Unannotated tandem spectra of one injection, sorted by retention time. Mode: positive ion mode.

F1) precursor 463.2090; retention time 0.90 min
463.211:999 59.062:101 445.334:80 365.135:66 381.109:56 427.324:54 444.995:35 422.186:34 399.327:25 331.228:23 446.214:20 403.224:19 381.092:15 403.136:14 445.372:13 428.320:13 422.166:13 381.157:12 342.025:12 446.190:10 445.302:10 430.113:10 409.307:10 349.238:9 135.081:8 245.157:7 131.078:7

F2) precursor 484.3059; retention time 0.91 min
484.306:999 88.113:336 431.352:297 467.372:291 449.362:223 413.343:157 403.357:143 389.341:40 395.332:32 367.329:23 317.254:18 371.329:16 331.267:15 277.222:14 349.271:14 88.079:14 273.257:12 482.772:12 421.320:10 291.238:10 81.070:9 447.926:9 249.186:8 100.112:8 449.319:8 421.356:8 279.239:8 315.241:7

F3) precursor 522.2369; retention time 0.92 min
449.148:999 393.085:350 522.244:328 505.219:319 337.023:101 385.162:71 265.106:40 260.993:39 105.070:38 119.050:26 466.178:21

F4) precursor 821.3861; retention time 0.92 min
437.191:999 407.182:694 821.383:560 453.167:334 423.155:72 479.245:39 407.129:32

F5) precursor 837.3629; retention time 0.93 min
453.168:999 423.156:590 837.365:352 495.212:83 437.193:36 438.197:29

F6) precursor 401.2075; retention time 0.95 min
401.208:999 88.112:433 59.062:404 89.117:92 234.118:88 384.274:67 133.063:65 233.109:59 239.133:48 233.123:42 188.112:30 319.120:29 88.078:29 345.144:27 102.126:26 119.089:26 384.237:25 365.308:25 157.100:24 348.308:24 338.180:24 240.137:23 187.117:22 289.077:22 384.191:19 383.292:19 134.081:19 341.090:18

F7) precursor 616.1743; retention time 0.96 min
616.177:999 557.165:104 599.435:27 459.281:17 498.145:11 133.084:8 557.207:7 177.113:6 89.061:5

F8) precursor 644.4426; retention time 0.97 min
230.247:999 366.143:516 365.131:405 627.471:219 609.459:162 313.139:152 415.257:131 314.151:121 315.157:100 573.457:89 459.282:88 609.497:86 133.086:85 591.460:78 91.055:65 584.202:62 221.135:46 89.059:43 346.033:36 520.830:35 330.176:35 283.179:32 627.454:32 239.151:30 274.269:30 205.079:29 332.158:28 464.215:28

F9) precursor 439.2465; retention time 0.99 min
439.246:999 119.086:915 261.114:501 133.068:137 305.175:120 403.316:104 421.319:90 111.045:44 422.345:38 263.122:36 379.254:33 375.320:33 177.154:32 151.075:29 422.315:28 403.345:27 386.295:27 223.175:25 129.053:25 83.050:25 271.206:22 343.312:19

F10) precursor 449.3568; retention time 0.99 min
431.354:999 393.089:906 337.024:613 351.107:593 413.352:494 413.331:205 133.064:195 403.364:149 389.324:128 315.110:116 405.024:112 389.348:110 175.144:92 119.084:76 389.225:73 387.311:73 403.353:72 371.328:72 403.340:65 136.938:64 291.234:63 237.176:57 395.303:55 393.111:55 133.097:54 59.064:52 303.221:49 163.013:48

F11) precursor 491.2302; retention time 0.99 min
491.233:999 59.063:140 473.352:55 455.372:31 403.346:28 432.224:26 473.385:25 455.344:25 431.356:23 429.375:23 385.355:22 423.155:18 375.299:17 431.213:15 413.333:14 474.401:13 409.171:12 432.240:12 456.349:10 437.356:9 431.238:9 431.338:9 409.356:9 403.370:9 341.254:8 377.262:7 145.102:7 456.242:6

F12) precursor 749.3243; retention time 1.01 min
437.191:999 749.325:168 335.130:105

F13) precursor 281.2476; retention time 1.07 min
151.027:999 150.026:725 149.024:506 281.246:218 207.089:160 263.238:89 206.088:88 135.079:54 205.080:40 151.093:38 133.061:38 122.032:35 95.086:34 109.106:33 263.210:30 121.026:27 135.116:26 155.140:25 107.084:25 253.248:25 67.057:24 58.076:24 141.126:21 235.198:20 147.116:20

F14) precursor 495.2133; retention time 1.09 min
495.212:999 184.071:501 477.314:182 185.076:151 104.107:81 435.151:28 97.074:28 415.274:19 105.110:17 124.997:15 312.260:14

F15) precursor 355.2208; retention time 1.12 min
355.226:999 199.073:266 255.138:165 299.161:124 143.010:52 88.114:47 323.249:40 279.167:37 337.277:31 149.022:31 187.112:27 57.074:26 98.980:24 119.084:24 59.065:22 89.118:21 243.099:19 337.180:18 101.098:18 267.202:16 254.152:16 157.103:14 338.278:14 338.239:14 187.011:13 308.997:13 101.108:12 155.047:12

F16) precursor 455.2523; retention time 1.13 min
455.253:999 59.063:435 419.352:46 401.332:32 391.363:24 437.360:23 414.266:18 395.350:12 438.327:11 397.190:10

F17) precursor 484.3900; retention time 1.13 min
467.365:999 431.354:431 449.364:410 403.358:307 413.343:173 421.368:153 327.200:119 88.114:94 389.345:80 133.087:55 89.060:37 395.336:36 385.343:36 371.335:27 319.225:25 333.276:23 279.233:21

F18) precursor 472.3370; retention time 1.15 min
472.340:999 455.374:249 455.243:221 399.251:179 391.356:174 74.098:167 419.350:122 401.328:97 437.365:70 119.086:67 395.349:59 377.336:41 133.067:39 437.341:36 401.349:34 171.106:27 199.074:23 367.352:20 281.242:19 319.264:18 299.162:18 455.286:15 437.252:14 135.079:14 321.175:14 397.193:14 419.325:14 303.163:13

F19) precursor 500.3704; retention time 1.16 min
500.370:999 102.128:504 359.257:44 447.360:34 483.266:24 465.382:22 419.353:22 465.349:19 483.397:19 483.227:17 400.240:17 429.363:15 86.071:14 279.233:13 429.335:13 401.261:13 119.083:13 483.288:12 483.368:12 59.063:11 399.241:11 60.081:10

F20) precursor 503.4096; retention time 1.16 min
421.236:999 88.113:289 362.276:263 486.371:169 503.408:159 468.373:91 415.205:90 89.116:84 119.084:81 321.131:77 450.361:75 494.836:74 361.272:68 486.393:59 59.062:37 421.138:36 206.145:32 321.158:32 102.130:31 281.238:30 169.119:29 133.104:28 243.171:28 416.207:27 221.064:26 205.137:25 321.145:23 170.130:23

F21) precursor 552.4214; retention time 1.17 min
494.317:999 517.387:533 535.399:515 552.428:504 499.380:280 184.074:150 535.267:137 481.360:105 274.270:103 421.234:101 494.235:67 345.271:65 476.236:63 405.333:62 476.317:52 277.217:48 489.398:47 379.285:46 401.177:46 355.256:45 389.340:42 387.313:42 119.084:41 517.431:40 104.109:39 401.341:37 375.281:36 279.229:35

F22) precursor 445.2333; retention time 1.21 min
400.257:999 59.063:860 392.327:182 428.302:178 427.315:169 300.169:159 410.326:103 428.218:95 399.238:92 301.151:71 278.223:68 263.200:66 385.260:60 316.176:54 133.065:47 199.074:43 165.089:39 324.948:37 299.170:35 428.318:32 57.074:31 89.065:29

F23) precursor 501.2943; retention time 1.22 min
501.296:999 59.062:176 102.128:41 419.178:23 483.386:18 399.239:11 465.362:11 103.131:11 465.387:10 405.305:9 484.324:8 466.360:8 399.264:6

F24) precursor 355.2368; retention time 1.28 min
355.235:999 59.064:783 149.023:239 81.071:104 133.061:85 199.079:81 255.148:69 119.081:63 175.136:51 279.155:48 231.082:44 98.986:38 166.078:37 337.255:35 337.288:35 323.261:35 299.156:33 211.146:28 119.094:21 319.273:17 299.130:17 294.922:16

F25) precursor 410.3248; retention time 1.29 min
375.292:999 357.277:843 410.331:626 393.307:549 347.297:369 339.270:323 333.277:314 291.234:285 329.284:211 239.149:163 393.340:113 133.086:107 297.254:100 265.213:97 132.140:81 177.162:79 175.139:78 311.275:78 119.084:77 149.130:72 315.263:72 245.225:70 273.226:67 195.127:67 89.065:66 203.187:63 161.137:54 147.112:54

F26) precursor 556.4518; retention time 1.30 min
521.422:999 539.429:613 556.448:470 503.403:436 391.356:79 485.397:73 371.227:68 379.280:68 393.379:55 449.373:53 405.378:41 485.414:39 542.331:38 457.396:38 391.327:37 375.360:37 223.169:36 407.311:36 133.088:33 347.288:28 343.266:28 485.377:28 83.088:28 379.307:25 467.384:25 539.476:23 495.377:22 495.160:22

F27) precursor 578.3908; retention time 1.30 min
520.341:999 578.392:196 184.073:105 502.330:53

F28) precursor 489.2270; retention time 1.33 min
489.225:999 59.063:209 472.282:94 416.208:42 416.229:42 472.259:31 415.211:30 119.088:29 436.381:17 120.087:16 282.136:15 392.333:14 303.234:13 418.376:13 472.359:12 431.189:11 135.081:9 454.390:9 431.166:8 105.069:8 321.241:7 471.358:6 409.364:6 383.151:5

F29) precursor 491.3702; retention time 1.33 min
491.365:999 431.176:583 473.368:180 375.115:142 184.074:81 319.051:76 455.342:71 335.179:70 377.274:64 279.114:62 271.204:56 223.049:55 341.252:51 437.339:50 391.286:47 474.386:42 59.063:37 489.750:35 359.265:30 473.341:30 347.302:28 104.112:18 333.285:18 215.147:17 403.286:16 357.289:15 455.373:13 221.168:12

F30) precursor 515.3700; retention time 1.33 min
515.375:999 59.063:59 497.367:56 416.211:33 100.110:25 498.300:23 101.110:22 301.143:21 386.162:16 498.272:14 119.088:9 101.070:7 71.060:5

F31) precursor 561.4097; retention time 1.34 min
561.408:999 502.218:111 451.163:110 395.108:28 501.226:21 543.406:16 501.312:16 544.225:13 104.105:13 501.290:12 337.237:12 525.381:11 502.286:10 501.271:10 544.348:9 503.280:8 488.168:8 431.321:8 559.607:7 543.428:6 339.260:5

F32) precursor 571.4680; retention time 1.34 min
184.074:999 571.469:796 553.344:312 185.074:255 59.063:96 554.394:66 104.106:56 569.528:50 293.219:36 536.402:32 535.307:32 510.212:31 542.315:31

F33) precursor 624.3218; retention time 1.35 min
624.320:999 542.321:619 483.247:291 461.201:242 503.187:160 564.302:106 564.232:100 589.442:70 566.339:68 507.248:65 566.313:54 571.438:50 622.349:29 607.462:29 104.106:24 563.148:24 337.286:21 521.222:19 262.074:16 543.440:15 505.203:15 479.379:15 415.350:14

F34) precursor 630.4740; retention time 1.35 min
630.475:999 572.334:344 184.074:99 613.447:83 459.282:70 570.260:60 133.087:32 529.133:27 317.271:25 297.242:23 613.473:22 572.385:22 571.347:19 221.137:18 498.146:18 177.112:17 279.231:14 265.156:13 595.501:13 520.336:12 613.486:10 613.499:10 518.733:9 85.101:7 185.082:7

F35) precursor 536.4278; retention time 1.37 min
501.395:999 519.407:562 405.300:186 483.379:157 465.365:141 477.220:139 478.202:118 340.247:111 465.387:84 447.362:80 403.354:76 369.279:66 391.293:65 277.217:61 367.266:51 389.342:45 345.283:43 381.271:41 223.167:36 419.312:35 294.243:33 415.031:32 355.253:32 403.288:32 161.131:31 500.375:31 387.276:29 163.147:28

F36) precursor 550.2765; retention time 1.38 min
533.255:999 491.274:367 119.085:324 533.379:161 185.077:117 542.325:100 184.074:92 533.222:92 399.180:84 515.363:77 507.226:69 265.115:65 490.109:55 449.136:52 437.204:52 413.147:50 509.180:49 361.279:47 104.111:43 533.413:43 129.058:42 497.349:41 491.224:41 491.305:41 491.390:41 186.073:38 397.146:37 393.075:37

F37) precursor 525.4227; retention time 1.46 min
525.427:999 482.224:163 59.063:122 508.403:95 465.254:71 507.413:63 489.288:52 508.272:42 508.226:32 464.224:30 246.991:29 184.075:25 327.207:25 489.428:21 482.242:21 111.086:15 481.246:10 464.237:10 393.184:9 177.107:6

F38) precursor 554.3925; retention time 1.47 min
496.338:999 184.073:237 554.393:220 519.399:43 478.325:32 537.413:26

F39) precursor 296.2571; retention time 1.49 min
149.023:999 279.158:197 205.086:170 296.259:45 121.030:28

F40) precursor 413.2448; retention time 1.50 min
59.063:999 353.253:630 293.201:500 119.085:478 396.313:348 252.192:324 133.063:320 251.185:231 353.177:219 312.230:206 271.163:144 396.403:116 171.008:114 301.134:101 301.149:101 133.096:101 133.109:101 279.110:97 266.050:95 237.161:90 237.178:90 353.279:82 119.099:64 377.287:57

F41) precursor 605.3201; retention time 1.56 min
605.322:999 547.360:907 546.354:103 59.063:61 184.070:35 529.340:34 184.081:30 327.247:26

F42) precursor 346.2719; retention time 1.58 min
346.276:999 329.001:347 284.019:290 98.984:200 302.036:185 311.265:142 240.030:96 251.002:84 329.081:79 256.026:77 174.991:74 252.989:64 163.152:63 286.000:63 115.121:59 329.205:56 329.274:56 327.998:56 72.082:55 196.050:52 176.996:50 91.059:44 198.022:44 302.012:43 295.193:43 293.224:43 253.005:39 227.200:37

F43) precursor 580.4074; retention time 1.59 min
522.356:999 184.074:283 301.144:160 302.145:150 580.412:116 563.424:41

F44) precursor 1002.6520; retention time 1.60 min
1002.656:999 534.296:103 991.678:67 518.320:58 496.338:24 991.618:10 496.357:10 478.331:9 104.107:8 459.247:7 999.397:7 992.660:7 535.301:7 510.356:7 497.334:6 184.074:6

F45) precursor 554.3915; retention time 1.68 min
496.339:999 554.392:159 184.073:108 478.327:74 104.108:23

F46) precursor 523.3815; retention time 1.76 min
184.074:999 505.348:654 185.077:294 104.108:219 105.111:60 340.294:59 125.000:54 521.692:52 86.098:36 446.275:28 258.110:27

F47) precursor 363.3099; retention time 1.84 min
303.217:999 251.045:326 195.123:186 346.018:110 304.205:83 281.183:78 133.086:54 89.062:49 346.272:42 215.022:30 304.229:24 281.166:23 242.950:21 123.116:20

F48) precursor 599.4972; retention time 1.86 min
319.195:999 599.493:777 59.063:69 526.291:25 581.359:21

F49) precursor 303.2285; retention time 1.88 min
254.213:999 285.300:987 285.166:957 286.245:848 207.127:601 285.220:564 157.099:419 220.069:372 175.132:332 285.183:282 268.266:274 192.092:231 111.080:176 159.119:158 268.210:137 255.288:133 191.177:115

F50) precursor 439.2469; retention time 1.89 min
319.195:999 439.246:577 379.218:181 320.199:54 135.080:49 207.101:47 263.132:39 305.173:30 133.063:21 422.356:20 159.117:20

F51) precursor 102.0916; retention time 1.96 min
60.048:999 102.093:673 60.084:152 58.069:22

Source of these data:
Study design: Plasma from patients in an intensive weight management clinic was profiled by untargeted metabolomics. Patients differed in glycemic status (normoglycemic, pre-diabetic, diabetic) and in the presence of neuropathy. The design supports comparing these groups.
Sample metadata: run type: pooled QC; method: reversed-phase LC-MS QTOF positive mode
Title: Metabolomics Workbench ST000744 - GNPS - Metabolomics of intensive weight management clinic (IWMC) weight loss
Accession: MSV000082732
